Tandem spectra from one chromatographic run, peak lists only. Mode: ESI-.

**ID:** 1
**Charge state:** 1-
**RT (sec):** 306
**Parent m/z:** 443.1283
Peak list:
• 78.919 → 100,
• 80.917 → 15

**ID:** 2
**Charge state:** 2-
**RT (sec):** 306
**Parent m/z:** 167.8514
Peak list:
• 51.300 → 1,
• 51.331 → 1,
• 55.267 → 1,
• 69.538 → 1,
• 78.919 → 14,
• 80.965 → 2,
• 91.515 → 1,
• 91.632 → 7,
• 91.635 → 2,
• 94.333 → 1,
• 96.475 → 1,
• 108.607 → 1,
• 117.074 → 1,
• 130.594 → 1,
• 134.034 → 1,
• 134.117 → 1,
• 149.004 → 1,
• 149.504 → 1,
• 153.885 → 1,
• 160.818 → 1,
• 167.852 → 100,
• 187.461 → 1

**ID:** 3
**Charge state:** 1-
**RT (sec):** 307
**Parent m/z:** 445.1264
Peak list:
• 78.919 → 4,
• 80.917 → 100

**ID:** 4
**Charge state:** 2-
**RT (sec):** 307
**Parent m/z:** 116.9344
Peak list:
• 99.926 → 44,
• 116.935 → 100

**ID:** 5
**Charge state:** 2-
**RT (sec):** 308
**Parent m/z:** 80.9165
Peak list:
• 80.917 → 100

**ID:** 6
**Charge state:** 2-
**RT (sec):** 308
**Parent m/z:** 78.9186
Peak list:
• 78.919 → 100

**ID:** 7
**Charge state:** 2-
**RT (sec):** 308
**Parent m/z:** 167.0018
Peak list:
• 59.783 → 1,
• 63.541 → 1,
• 66.935 → 1,
• 67.278 → 1,
• 71.013 → 3,
• 74.107 → 1,
• 78.919 → 5,
• 79.957 → 3,
• 80.965 → 100,
• 81.952 → 1,
• 90.292 → 1,
• 127.964 → 1,
• 130.453 → 1,
• 134.976 → 2,
• 159.950 → 1,
• 167.002 → 15

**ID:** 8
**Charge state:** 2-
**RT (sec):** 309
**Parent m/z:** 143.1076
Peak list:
• 50.867 → 1,
• 53.131 → 1,
• 71.146 → 1,
• 77.816 → 1,
• 82.962 → 1,
• 84.817 → 1,
• 91.632 → 5,
• 100.926 → 1,
• 108.462 → 1,
• 110.934 → 1,
• 143.108 → 100,
• 150.601 → 1,
• 155.164 → 1,
• 162.893 → 1

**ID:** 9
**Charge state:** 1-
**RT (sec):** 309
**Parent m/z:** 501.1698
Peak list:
• 78.919 → 100,
• 80.917 → 17

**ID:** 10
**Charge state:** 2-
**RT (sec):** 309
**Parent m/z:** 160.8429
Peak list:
• 53.612 → 2,
• 53.691 → 2,
• 56.951 → 2,
• 58.872 → 2,
• 59.774 → 2,
• 59.778 → 2,
• 62.588 → 3,
• 63.223 → 2,
• 63.402 → 2,
• 67.508 → 2,
• 68.966 → 3,
• 71.210 → 2,
• 77.502 → 2,
• 78.919 → 100,
• 79.957 → 2,
• 80.354 → 3,
• 80.917 → 89,
• 81.382 → 3,
• 84.918 → 2,
• 89.953 → 3,
• 91.631 → 6,
• 91.634 → 13,
• 92.099 → 2,
• 95.709 → 2,
• 102.639 → 3,
• 120.381 → 2,
• 128.893 → 3,
• 133.291 → 4,
• 139.957 → 3,
• 153.715 → 3,
• 160.843 → 57,
• 167.794 → 3

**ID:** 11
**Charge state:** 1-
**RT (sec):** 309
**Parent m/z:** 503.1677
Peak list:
• 78.919 → 4,
• 80.917 → 100

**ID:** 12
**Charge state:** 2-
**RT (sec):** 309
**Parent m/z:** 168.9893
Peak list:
• 57.499 → 5,
• 58.600 → 4,
• 59.774 → 4,
• 62.295 → 5,
• 64.663 → 5,
• 65.722 → 5,
• 71.869 → 6,
• 76.420 → 4,
• 77.708 → 4,
• 78.919 → 10,
• 80.917 → 29,
• 82.356 → 5,
• 82.961 → 28,
• 84.690 → 5,
• 91.787 → 5,
• 93.311 → 4,
• 93.432 → 5,
• 96.334 → 5,
• 101.989 → 4,
• 103.115 → 5,
• 105.936 → 6,
• 113.570 → 6,
• 114.018 → 5,
• 115.552 → 5,
• 126.192 → 6,
• 133.260 → 5,
• 150.834 → 6,
• 155.644 → 5,
• 168.990 → 100

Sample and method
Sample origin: Mus musculus
Mass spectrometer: Thermo Exactive Plus Orbitrap
Study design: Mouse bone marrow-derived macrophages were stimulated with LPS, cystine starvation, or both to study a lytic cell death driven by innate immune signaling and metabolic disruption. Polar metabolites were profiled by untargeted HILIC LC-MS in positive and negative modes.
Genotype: wild type
Material: bone marrow-derived macrophages
Method: HILIC, negative mode
Treatment: cystine starvation plus LPS
Time: 9 h
Dataset: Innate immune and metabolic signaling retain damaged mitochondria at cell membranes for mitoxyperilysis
